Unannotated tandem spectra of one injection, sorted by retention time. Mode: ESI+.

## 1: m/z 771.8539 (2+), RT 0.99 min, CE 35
strong (>30%): 158.964 226.952
medium (5-30%): 159.967 227.955 362.926 363.929 430.913 431.917 498.901 499.904 566.888 567.891
weak (<5%): 149.608 149.619

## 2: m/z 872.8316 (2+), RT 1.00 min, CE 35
strong (>30%): 226.951 430.914
medium (5-30%): 158.964 362.926 498.901 566.888 634.876 702.863 770.850 838.837 906.825 974.811
weak (<5%): 178.289

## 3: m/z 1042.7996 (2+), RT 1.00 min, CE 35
strong (>30%): 226.952 362.926 430.914
medium (5-30%): 158.964 294.939 498.901 566.888 634.876 702.863 770.850 838.837
weak (<5%): 906.824 974.811 1042.799 1110.786

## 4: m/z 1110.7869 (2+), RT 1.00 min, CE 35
strong (>30%): 226.952 362.926 430.914
medium (5-30%): 158.964 498.901 566.888 634.876 702.863 770.850 838.837 906.824
weak (<5%): 294.939 1042.798 1110.785 1178.771

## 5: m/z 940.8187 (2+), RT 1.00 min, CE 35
strong (>30%): 226.952 362.926 430.914
medium (5-30%): 158.964 498.901 566.888 634.876 702.863 770.850 838.838 906.824 974.811 1042.798 1110.787
weak (<5%): 294.939 1178.773

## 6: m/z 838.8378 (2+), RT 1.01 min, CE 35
strong (>30%): 226.951 430.913
medium (5-30%): 158.964 362.926 498.900 566.887 634.875
weak (<5%): 178.286 294.939 702.862

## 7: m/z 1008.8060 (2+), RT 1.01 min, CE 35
strong (>30%): 226.952 362.926 430.913
medium (5-30%): 158.964 178.287 242.925 498.901 566.888 634.876 702.863 770.849 906.825 974.810 1042.798 1110.785
weak (<5%): 294.939 838.837 1178.771

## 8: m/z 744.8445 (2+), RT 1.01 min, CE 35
strong (>30%): 226.952 242.925
medium (5-30%): 106.950 158.964 174.938 178.290 200.952 216.923 218.920 336.927 362.926 378.900 430.914 446.888 472.901 498.901 566.888 634.876 702.862 770.850
weak (<5%): 310.913 582.861 718.837 838.836

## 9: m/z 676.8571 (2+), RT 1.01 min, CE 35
strong (>30%): 158.964 226.951 242.925 430.914
medium (5-30%): 90.976 106.950 149.600 149.610 149.621 149.630 174.938 200.040 200.952 216.922 218.920 336.927 362.927 378.901 412.854 446.889 472.902 498.902 566.890 634.876 702.866
weak (<5%): 404.823 514.874 770.852

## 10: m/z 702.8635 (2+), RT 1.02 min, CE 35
strong (>30%): 158.964 226.952 362.926 430.913
medium (5-30%): 498.900
weak (<5%): 294.939

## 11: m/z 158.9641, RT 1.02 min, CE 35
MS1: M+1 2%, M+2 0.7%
strong (>30%): 90.976

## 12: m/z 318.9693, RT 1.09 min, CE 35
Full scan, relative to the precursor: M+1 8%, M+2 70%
strong (>30%): 80.948 203.052
medium (5-30%): 138.906
weak (<5%): 82.945

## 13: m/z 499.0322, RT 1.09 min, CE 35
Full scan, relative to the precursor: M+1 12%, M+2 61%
strong (>30%): 80.948 203.052
medium (5-30%): 82.945 138.906

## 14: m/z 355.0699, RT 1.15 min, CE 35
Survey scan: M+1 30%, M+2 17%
strong (>30%): 73.047 91.057
medium (5-30%): 74.046 74.050 80.948 92.057 92.060 269.978 285.009 286.010
weak (<5%): 287.007

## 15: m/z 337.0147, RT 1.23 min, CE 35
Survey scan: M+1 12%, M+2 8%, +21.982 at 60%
strong (>30%): 197.076
medium (5-30%): 80.948 141.998 156.013 169.045 215.087 267.045 293.024
weak (<5%): 56.052 91.876 179.066 289.899

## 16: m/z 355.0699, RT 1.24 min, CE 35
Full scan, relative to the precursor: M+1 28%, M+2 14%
strong (>30%): 73.047 91.057
medium (5-30%): 74.046 74.050 80.948 92.057 92.060 198.078 269.978 285.009 286.010

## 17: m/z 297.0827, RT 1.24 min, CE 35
strong (>30%): 73.047 91.057 281.050
medium (5-30%): 72.026 153.856 183.060 225.043 266.999 283.030 286.280

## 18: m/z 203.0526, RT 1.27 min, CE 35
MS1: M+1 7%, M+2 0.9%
strong (>30%): 203.052
medium (5-30%): 43.960 56.002 70.065 84.080 98.096 152.884 167.201

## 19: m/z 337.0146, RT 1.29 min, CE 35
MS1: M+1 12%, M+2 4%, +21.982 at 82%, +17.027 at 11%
strong (>30%): 197.076 215.087
medium (5-30%): 156.013 179.066 249.035 267.046
weak (<5%): 169.045

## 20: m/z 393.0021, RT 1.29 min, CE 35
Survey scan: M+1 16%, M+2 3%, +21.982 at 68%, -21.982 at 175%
strong (>30%): 219.058 245.037 263.048 289.027 315.006 358.996
medium (5-30%): 80.948 82.945 149.023 150.026 237.068 271.016 333.017
weak (<5%): 246.039

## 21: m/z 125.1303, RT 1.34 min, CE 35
strong (>30%): 61.092
medium (5-30%): 62.088
weak (<5%): 60.085

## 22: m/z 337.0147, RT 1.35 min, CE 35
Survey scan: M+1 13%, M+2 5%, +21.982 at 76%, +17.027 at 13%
strong (>30%): 197.076 215.087
medium (5-30%): 156.013 179.066 267.045
weak (<5%): 68.900 141.997 211.008 249.034 284.909 291.763 311.034

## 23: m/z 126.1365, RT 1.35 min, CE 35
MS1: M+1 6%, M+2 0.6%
strong (>30%): 44.934 50.907 61.092 62.088 62.939 63.925 70.946 90.935

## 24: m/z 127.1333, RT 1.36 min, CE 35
strong (>30%): 62.088 62.095 63.092
medium (5-30%): 42.042 43.045 48.074 54.037 58.070 59.073 61.078 61.092 65.087 99.921

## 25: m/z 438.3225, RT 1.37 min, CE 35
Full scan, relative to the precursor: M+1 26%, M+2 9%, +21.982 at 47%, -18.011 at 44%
strong (>30%): 126.136 313.193
medium (5-30%): 61.092 62.088 170.100 176.066 178.079 222.158 237.180 241.208 269.202 285.198 287.213 295.182 314.197 331.203 420.311 438.321
weak (<5%): 161.045 181.101 252.175

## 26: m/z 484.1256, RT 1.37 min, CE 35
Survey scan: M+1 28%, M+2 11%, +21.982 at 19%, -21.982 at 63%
strong (>30%): 148.118 170.100 263.048 289.028 315.007 358.997
medium (5-30%): 171.103 219.058 237.069 245.038 271.017
weak (<5%): 333.017

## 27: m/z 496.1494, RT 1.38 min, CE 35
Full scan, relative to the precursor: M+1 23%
strong (>30%): 126.136 197.076 267.045 337.014
medium (5-30%): 170.100 179.066 215.087 249.035 293.025 311.035 355.025 371.019
weak (<5%): 223.056 285.056

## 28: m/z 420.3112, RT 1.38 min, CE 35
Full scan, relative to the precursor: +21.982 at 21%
strong (>30%): 126.136 170.100 206.131
medium (5-30%): 72.080 80.948 152.061 214.181 252.136 295.216 295.972 297.135 313.227
weak (<5%): 249.766 395.101

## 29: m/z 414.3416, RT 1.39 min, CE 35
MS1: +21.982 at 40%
strong (>30%): 72.080 160.930 200.104 218.115 289.212 307.222
medium (5-30%): 56.965 62.982 80.912 83.104 97.132 126.136 135.082 153.092 159.934 162.049 164.083 170.100 182.094 219.080 229.952 239.143 296.994 307.165 308.227 315.004 315.215 414.335

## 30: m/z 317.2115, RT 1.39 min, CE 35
strong (>30%): 170.100
medium (5-30%): 72.081
weak (<5%): 169.947

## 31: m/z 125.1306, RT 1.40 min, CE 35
strong (>30%): 61.092
medium (5-30%): 65.954 83.910 95.885

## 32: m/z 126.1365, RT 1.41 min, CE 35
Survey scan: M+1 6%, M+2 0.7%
strong (>30%): 61.092 62.088
medium (5-30%): 42.042 44.046 48.074 49.058 58.070 60.074 65.087 126.136

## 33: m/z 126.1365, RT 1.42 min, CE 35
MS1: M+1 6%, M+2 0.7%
strong (>30%): 81.134
medium (5-30%): 62.098 63.101 80.131

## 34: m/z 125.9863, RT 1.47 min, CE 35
strong (>30%): 61.092 62.088
medium (5-30%): 42.042 44.046 48.074 58.070 60.074 65.087
weak (<5%): 84.959

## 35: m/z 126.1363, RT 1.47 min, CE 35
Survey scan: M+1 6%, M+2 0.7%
strong (>30%): 62.088
medium (5-30%): 42.042 44.046 48.074 60.074 61.092 65.087 84.959 126.136
weak (<5%): 49.058 58.070

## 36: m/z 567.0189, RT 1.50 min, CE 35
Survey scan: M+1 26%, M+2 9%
strong (>30%): 266.983 373.011 398.990
medium (5-30%): 222.994 241.004 247.989 265.999 291.978 326.950 330.005 344.960 347.032 348.016 355.000
weak (<5%): 169.035 248.973 290.994 373.995 398.960

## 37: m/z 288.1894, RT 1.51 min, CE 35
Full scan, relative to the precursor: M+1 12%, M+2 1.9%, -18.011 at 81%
strong (>30%): 84.959 127.139 225.176 253.171 271.181
medium (5-30%): 98.032 138.136 217.753 247.004

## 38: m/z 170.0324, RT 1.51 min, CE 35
strong (>30%): 41.991 42.016 42.940 43.029 49.070 70.040 78.049 114.971 119.848 142.043

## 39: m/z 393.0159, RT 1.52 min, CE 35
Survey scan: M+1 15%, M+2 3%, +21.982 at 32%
strong (>30%): 266.984
medium (5-30%): 149.023 248.973 293.000
weak (<5%): 243.004

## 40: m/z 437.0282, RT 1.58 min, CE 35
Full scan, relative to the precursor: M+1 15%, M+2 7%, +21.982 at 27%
strong (>30%): 116.966 135.000 161.022 185.995 187.002 229.046 230.052 231.058 233.074 241.023 259.053
medium (5-30%): 98.955 160.016 162.029 184.989 189.051 204.073 205.079 211.035 214.997 215.063 249.069 255.025 256.031 258.047 275.048 277.064 393.038

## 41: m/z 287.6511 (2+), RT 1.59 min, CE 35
strong (>30%): 72.080 84.044 169.060 175.119
medium (5-30%): 70.065 87.055 96.044 102.055 115.050 116.070 129.102 141.065 158.092 166.108 194.618 198.087 223.129 224.173 252.168 270.178 274.187 331.208 388.230
weak (<5%): 113.071 115.086 142.097 255.108 445.251

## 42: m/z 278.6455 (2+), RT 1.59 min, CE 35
strong (>30%): 72.081 84.044 169.061 175.119 274.188 331.209
medium (5-30%): 70.065 87.055 96.044 113.071 115.050 115.086 116.070 116.966 129.102 141.066 142.097 149.023 149.599 149.609 149.619 149.628 158.092 166.108 194.619 198.087 223.130 388.231

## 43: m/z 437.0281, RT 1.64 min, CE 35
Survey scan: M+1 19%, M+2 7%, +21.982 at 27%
strong (>30%): 116.966 134.999 161.022 185.995 187.001 205.079 229.045 230.052 231.058 233.074 241.023
medium (5-30%): 98.955 160.016 162.028 189.050 201.955 215.063 219.966 249.068 255.025 256.031 258.047 259.052 274.041 275.048 277.064 375.027 393.037

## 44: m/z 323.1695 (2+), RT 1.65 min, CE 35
strong (>30%): 72.080 84.044 102.055 155.081 173.092 175.119 201.086 445.251
medium (5-30%): 70.065 110.060 112.087 115.050 115.086 116.070 128.070 129.102 158.092 169.061 172.071 174.095 178.288 192.981 243.144 305.008 314.182 331.208 388.229 446.252

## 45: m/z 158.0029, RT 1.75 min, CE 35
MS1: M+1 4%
strong (>30%): 78.997 97.007 106.992
medium (5-30%): 54.947 60.986 80.945 116.966 125.002
weak (<5%): 63.002 98.955

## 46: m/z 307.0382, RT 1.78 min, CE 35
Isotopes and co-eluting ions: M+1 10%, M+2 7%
strong (>30%): 58.037 116.966 153.972 154.979 155.985 171.983 172.989 173.995 202.997
medium (5-30%): 57.030 80.945 98.955 104.042 105.048 117.972 200.984 201.990 212.008 213.014 231.025 259.020 260.026 288.021
weak (<5%): 76.047

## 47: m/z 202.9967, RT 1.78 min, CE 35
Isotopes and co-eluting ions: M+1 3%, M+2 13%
strong (>30%): 57.030 58.036 80.945 98.955 116.966
medium (5-30%): 56.024 153.972 154.978 155.985 171.982 172.989 173.995
weak (<5%): 56.965 99.017 102.091

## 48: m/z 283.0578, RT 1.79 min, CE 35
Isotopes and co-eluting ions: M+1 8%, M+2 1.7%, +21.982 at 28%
strong (>30%): 56.965 113.994 178.010 179.016 197.027
medium (5-30%): 89.059 116.966 132.004 150.015 158.993 159.999 161.006 171.983 172.989 177.004 196.021 202.997
weak (<5%): 57.030 154.979 173.996

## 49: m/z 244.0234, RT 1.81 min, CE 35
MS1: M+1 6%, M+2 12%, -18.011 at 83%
strong (>30%): 58.036 80.945 98.955 116.966 139.982 154.978 155.985 171.983 172.989 173.995
medium (5-30%): 56.024 57.030 140.988 153.972 196.005 197.011 200.984 201.990 202.996
weak (<5%): 64.950 117.972

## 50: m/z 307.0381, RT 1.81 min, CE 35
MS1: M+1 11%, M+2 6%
strong (>30%): 57.030 58.036 80.945 116.966 117.966 133.031 134.037 154.978 155.978 171.982 172.989 173.989 173.995 174.996 202.996 203.997
medium (5-30%): 81.945 98.955 155.985 156.985 162.032 172.981 174.986 175.991 181.049 266.074 267.079 289.022

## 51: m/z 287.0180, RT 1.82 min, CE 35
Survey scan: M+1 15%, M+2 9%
strong (>30%): 80.945 98.955 116.966 156.997 182.976 240.006
medium (5-30%): 57.030 58.036 62.999 67.018 76.047 104.042 105.048 134.013 135.020 136.026 155.985 158.003 172.988 173.995 183.038 213.020 214.026 215.032
weak (<5%): 153.030 196.015 241.011

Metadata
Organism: Homo sapiens
Acquired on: Thermo Orbitrap Fusion Lumos Tribrid
Treatment: CD19 CAR T cell therapy
Clinical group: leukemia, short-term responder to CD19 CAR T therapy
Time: day 28 after CAR T infusion
Material: bone marrow serum
Method: reversed-phase positive
This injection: outcome: Short term responders
Data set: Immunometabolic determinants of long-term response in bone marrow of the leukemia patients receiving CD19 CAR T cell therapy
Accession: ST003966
